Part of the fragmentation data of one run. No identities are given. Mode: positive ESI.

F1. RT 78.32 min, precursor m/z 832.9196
large, over 10%: 281.204 / 355.191 / 356.357 / 576.950 / 647.895 / 708.902 / 745.186 / 745.905 / 747.809 / 773.835 / 774.930 / 797.475 / 815.168 / 816.119. small, up to 10%: 184.136 / 267.106 / 429.319 / 494.769 / 504.349 / 523.597 / 538.892 / 594.987 / 620.853 / 661.007 / 675.017 / 690.239 / 692.010 / 703.084 / 709.954 / 746.745 / 748.719 / 772.817 / 814.437 / 816.851 / 817.567.

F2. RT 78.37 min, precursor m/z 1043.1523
large, over 10%: 184.071 / 514.929 / 1043.138. small, up to 10%: 92.957 / 210.921 / 275.863 / 315.804 / 324.786 / 433.004 / 520.650 / 526.534 / 629.684 / 631.454 / 638.569 / 706.893 / 800.694 / 920.357 / 1005.732.

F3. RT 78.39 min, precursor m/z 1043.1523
large, over 10%: 829.319 / 920.383 / 930.393 / 983.127 / 1007.451 / 1025.242 / 1026.388. small, up to 10%: 323.082 / 604.726 / 613.745 / 649.090 / 677.289 / 718.923 / 730.076 / 759.145 / 761.146 / 791.802 / 805.297 / 809.038 / 819.043 / 822.033 / 831.768 / 860.135 / 881.964 / 900.047 / 907.223 / 949.985 / 958.918 / 967.020 / 984.081 / 985.469 / 987.372 / 998.675 / 999.571 / 1008.474 / 1038.573.

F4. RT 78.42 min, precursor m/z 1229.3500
large, over 10%: 99.010 / 112.930 / 138.895 / 146.932 / 195.028 / 204.961 / 302.032 / 323.109 / 459.890 / 472.215 / 589.953 / 672.079 / 968.990 / 1079.450 / 1159.895.

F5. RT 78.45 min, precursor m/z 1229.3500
large, over 10%: 565.620 / 604.909 / 624.909 / 626.901 / 652.813 / 667.928 / 754.130 / 779.061 / 787.998 / 789.983 / 849.244 / 881.452 / 939.162 / 987.412 / 1080.496 / 1086.493 / 1091.300 / 1127.460 / 1144.399 / 1169.587 / 1173.559 / 1174.653 / 1176.744 / 1180.786 / 1185.775 / 1211.688 / 1212.398 / 1220.656 / 1227.585. small, up to 10%: 641.840 / 749.474 / 945.305 / 1023.675 / 1071.296 / 1115.418 / 1171.912.

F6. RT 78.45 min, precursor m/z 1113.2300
large, over 10%: 184.074 / 1113.223. small, up to 10%: 97.929 / 130.823 / 144.134 / 151.896 / 277.966 / 354.934 / 363.899 / 424.483 / 811.761 / 1080.459 / 1095.143.

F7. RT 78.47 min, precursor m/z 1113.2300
large, over 10%: 605.911 / 731.766 / 793.089 / 802.093 / 861.022 / 874.454 / 983.269 / 1000.657 / 1051.487 / 1053.471 / 1070.595 / 1095.482 / 1096.592. small, up to 10%: 528.277 / 541.648 / 587.790 / 734.519 / 801.190 / 837.032 / 882.354 / 907.979 / 914.209 / 967.293 / 989.972 / 992.052 / 1015.073 / 1023.197 / 1025.541 / 1028.323 / 1031.229 / 1054.124 / 1056.583 / 1073.531 / 1075.979 / 1077.582 / 1080.679.

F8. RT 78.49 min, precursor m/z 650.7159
large, over 10%: 594.560 / 632.917 / 633.873. small, up to 10%: 590.752 / 614.707.

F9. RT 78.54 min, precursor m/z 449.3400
large, over 10%: 365.298 / 389.236 / 391.455 / 405.444 / 413.499 / 431.526 / 433.274 / 440.811. small, up to 10%: 133.174 / 142.065 / 149.176 / 165.104 / 223.250 / 235.297 / 261.207 / 265.330 / 281.276 / 287.107 / 290.277 / 298.832 / 303.266 / 309.314 / 331.279 / 335.314 / 345.255 / 346.670 / 347.413 / 349.339 / 364.234 / 367.353 / 375.417 / 390.419 / 392.382 / 406.365 / 414.916 / 421.498.

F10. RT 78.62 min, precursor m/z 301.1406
large, over 10%: 156.154 / 171.124 / 243.200 / 255.316 / 259.212 / 263.868 / 283.272 / 284.166. small, up to 10%: 137.145 / 164.203 / 195.209 / 199.192 / 207.223 / 209.006 / 211.266 / 218.223 / 237.263 / 239.270 / 245.116 / 273.262.

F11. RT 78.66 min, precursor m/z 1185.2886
large, over 10%: 1126.121 / 1155.591 / 1167.624 / 1168.671. small, up to 10%: 414.847 / 467.400 / 607.053 / 621.997 / 625.040 / 646.975 / 657.778 / 681.276 / 733.015 / 831.737 / 836.242 / 845.789 / 847.916 / 855.121 / 901.060 / 906.489 / 1020.052 / 1024.054 / 1052.888 / 1056.495 / 1066.324 / 1085.113 / 1095.441 / 1100.233 / 1107.125 / 1124.980 / 1129.568 / 1133.061 / 1141.139 / 1150.563 / 1153.762 / 1169.404.

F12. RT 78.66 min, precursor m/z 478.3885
large, over 10%: 102.128 / 263.901 / 304.903 / 322.915 / 360.839 / 418.856 / 419.852. small, up to 10%: 106.909 / 109.102 / 123.117 / 137.131 / 281.911 / 302.910 / 359.844 / 360.066 / 373.047 / 378.853 / 381.320 / 381.794 / 388.693 / 420.836 / 437.870 / 446.716.

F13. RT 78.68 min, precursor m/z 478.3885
large, over 10%: 361.345 / 393.306 / 415.503 / 418.334 / 419.356 / 420.297 / 421.432 / 433.441 / 434.415 / 435.456 / 436.723 / 459.660 / 460.537 / 461.544 / 462.389 / 470.118. small, up to 10%: 118.159 / 271.307 / 273.923 / 281.170 / 333.743 / 334.769 / 349.655 / 372.308 / 380.422 / 388.395 / 401.737 / 405.762 / 432.479 / 438.872 / 443.502 / 449.363 / 469.301.

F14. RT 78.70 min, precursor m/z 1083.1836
large, over 10%: 184.073 / 1083.186. small, up to 10%: 107.053 / 109.102 / 139.169 / 178.925 / 210.887 / 265.926 / 274.217 / 319.153 / 418.666 / 440.295 / 461.473 / 620.680 / 645.105 / 710.784 / 724.940.

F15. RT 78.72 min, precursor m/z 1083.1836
large, over 10%: 912.922 / 998.323 / 999.355 / 1024.044 / 1025.356 / 1026.738 / 1048.464 / 1051.090 / 1065.477 / 1066.567. small, up to 10%: 556.257 / 693.740 / 700.727 / 710.549 / 719.453 / 800.515 / 813.969 / 831.781 / 899.771 / 924.417 / 929.901 / 933.870 / 960.131 / 966.993 / 994.565 / 1005.808 / 1009.108 / 1011.554 / 1012.307 / 1023.031 / 1041.530 / 1047.286 / 1056.396 / 1063.312 / 1064.636 / 1073.823.

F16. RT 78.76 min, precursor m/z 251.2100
large, over 10%: 124.048 / 139.144 / 154.201 / 194.218 / 234.297. small, up to 10%: 140.156 / 175.221 / 180.223 / 195.176 / 205.254 / 208.267 / 209.249.

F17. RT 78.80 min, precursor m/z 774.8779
large, over 10%: 774.878. small, up to 10%: 773.871 / 774.452 / 774.508 / 774.582 / 774.628 / 775.098 / 775.164 / 775.230 / 775.296 / 775.359.

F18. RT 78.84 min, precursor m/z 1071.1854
large, over 10%: 953.605 / 985.999 / 1010.922 / 1011.999 / 1013.212 / 1027.532 / 1053.329 / 1054.545. small, up to 10%: 571.859 / 586.946 / 589.029 / 603.609 / 702.634 / 723.914 / 772.263 / 783.001 / 813.267 / 863.518 / 889.325 / 901.607 / 937.982 / 940.966 / 947.338 / 958.532 / 967.401 / 983.201 / 986.655 / 988.630 / 989.393 / 1001.037 / 1007.343 / 1008.540 / 1030.285 / 1036.163 / 1040.421 / 1055.333.

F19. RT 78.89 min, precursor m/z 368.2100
large, over 10%: 109.064 / 133.060 / 151.157 / 175.227 / 176.130 / 203.127 / 214.037 / 230.249 / 240.778 / 266.196 / 283.272 / 296.238 / 303.302 / 304.870 / 307.797 / 310.271 / 311.324 / 324.250 / 325.346 / 326.403 / 336.361 / 340.750 / 352.315.

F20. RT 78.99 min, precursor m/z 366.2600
large, over 10%: 123.117 / 148.186 / 154.120 / 162.010 / 189.183 / 193.109 / 198.227 / 229.213 / 268.299 / 337.224 / 338.334 / 348.210 / 348.307.

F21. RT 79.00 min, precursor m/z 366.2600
large, over 10%: 154.158 / 279.228 / 296.740 / 306.243 / 307.126 / 308.326 / 309.210 / 323.386 / 324.264 / 348.410 / 349.299. small, up to 10%: 102.104 / 153.202 / 163.184 / 167.201 / 177.214 / 195.207 / 204.232 / 206.801 / 231.969 / 240.178 / 249.261 / 251.254 / 264.241 / 274.203 / 310.216 / 321.346 / 325.207 / 338.301 / 350.221.

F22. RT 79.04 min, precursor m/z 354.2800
large, over 10%: 103.112 / 118.158 / 175.176 / 337.378. small, up to 10%: 175.972.

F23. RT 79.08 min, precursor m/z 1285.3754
large, over 10%: 607.996 / 723.944 / 724.918 / 837.172 / 976.652 / 1048.056 / 1049.380 / 1112.330 / 1225.541 / 1227.650 / 1229.772 / 1232.687 / 1242.889 / 1267.615 / 1276.868. small, up to 10%: 335.915 / 512.852 / 681.028 / 722.976 / 782.360 / 915.279 / 954.954 / 1027.563 / 1032.647 / 1100.630 / 1119.842 / 1135.819 / 1145.659 / 1170.391 / 1171.587 / 1187.583 / 1220.748 / 1230.555 / 1236.532 / 1239.582 / 1268.717.

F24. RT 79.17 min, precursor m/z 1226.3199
large, over 10%: 149.880 / 162.197 / 183.795 / 222.841 / 353.701 / 415.127 / 439.727 / 466.744 / 483.211 / 493.192 / 525.589 / 579.728 / 605.888 / 606.307 / 678.172 / 727.746 / 747.298 / 852.098 / 881.156 / 949.502 / 1130.097 / 1157.701 / 1162.980.

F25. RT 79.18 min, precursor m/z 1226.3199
large, over 10%: 511.825 / 520.843 / 566.799 / 601.784 / 613.043 / 692.911 / 862.326 / 870.001 / 892.030 / 912.279 / 915.117 / 1065.992 / 1077.964 / 1124.454 / 1141.777 / 1150.905 / 1152.152 / 1153.784 / 1156.502 / 1161.267 / 1163.419 / 1164.301 / 1166.687 / 1168.088 / 1170.651 / 1191.714 / 1194.597 / 1196.519 / 1198.031 / 1207.928 / 1208.644 / 1209.559. small, up to 10%: 638.869 / 1171.438 / 1183.502 / 1195.583.

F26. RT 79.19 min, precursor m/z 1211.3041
large, over 10%: 127.031 / 173.183 / 195.796 / 228.761 / 278.167 / 291.738 / 327.882 / 338.697 / 358.234 / 465.528 / 622.982 / 886.846 / 1098.046 / 1122.448.

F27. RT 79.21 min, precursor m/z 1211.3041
large, over 10%: 351.675 / 623.113 / 891.634 / 902.506 / 920.714 / 992.702 / 1042.656 / 1049.826 / 1092.834 / 1098.306 / 1137.801 / 1151.695 / 1153.094 / 1166.742 / 1168.556 / 1169.491 / 1175.480 / 1176.490 / 1189.120 / 1193.105 / 1193.726 / 1194.918. small, up to 10%: 509.690 / 856.850 / 862.930 / 912.161 / 929.179 / 932.402 / 986.653 / 1069.569 / 1081.514 / 1150.491 / 1156.882 / 1164.802 / 1165.450 / 1171.836.

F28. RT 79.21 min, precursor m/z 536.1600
large, over 10%: 149.045 / 167.055 / 281.051 / 299.062 / 320.919 / 344.976 / 359.028 / 415.036 / 417.857 / 451.862 / 476.758 / 476.870. small, up to 10%: 221.084 / 223.063 / 239.095 / 297.083 / 302.908 / 304.903 / 322.915 / 341.018 / 358.844 / 392.851 / 419.854 / 433.850 / 434.860 / 494.882 / 503.107.

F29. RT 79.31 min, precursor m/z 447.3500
large, over 10%: 99.120 / 141.160 / 289.118 / 307.199 / 429.477 / 431.245. small, up to 10%: 149.072 / 235.185 / 275.328 / 289.989 / 308.023 / 315.336 / 331.215 / 345.338 / 362.260 / 384.775 / 387.348 / 389.374 / 402.677 / 430.411.

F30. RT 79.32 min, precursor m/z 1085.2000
large, over 10%: 184.073 / 1085.192. small, up to 10%: 106.911 / 125.001 / 127.073 / 128.085 / 161.815 / 203.196 / 264.842 / 301.159 / 313.829 / 329.099 / 347.069 / 484.450 / 686.083 / 971.986 / 1045.348.

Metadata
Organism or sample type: Homo sapiens
Acquired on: LTQ Orbitrap Velos
Study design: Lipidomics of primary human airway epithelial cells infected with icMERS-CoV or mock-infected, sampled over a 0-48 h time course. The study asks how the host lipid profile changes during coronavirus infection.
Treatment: icMERS-CoV infection
Material: primary human airway epithelial cells
Time: 48 h
Method: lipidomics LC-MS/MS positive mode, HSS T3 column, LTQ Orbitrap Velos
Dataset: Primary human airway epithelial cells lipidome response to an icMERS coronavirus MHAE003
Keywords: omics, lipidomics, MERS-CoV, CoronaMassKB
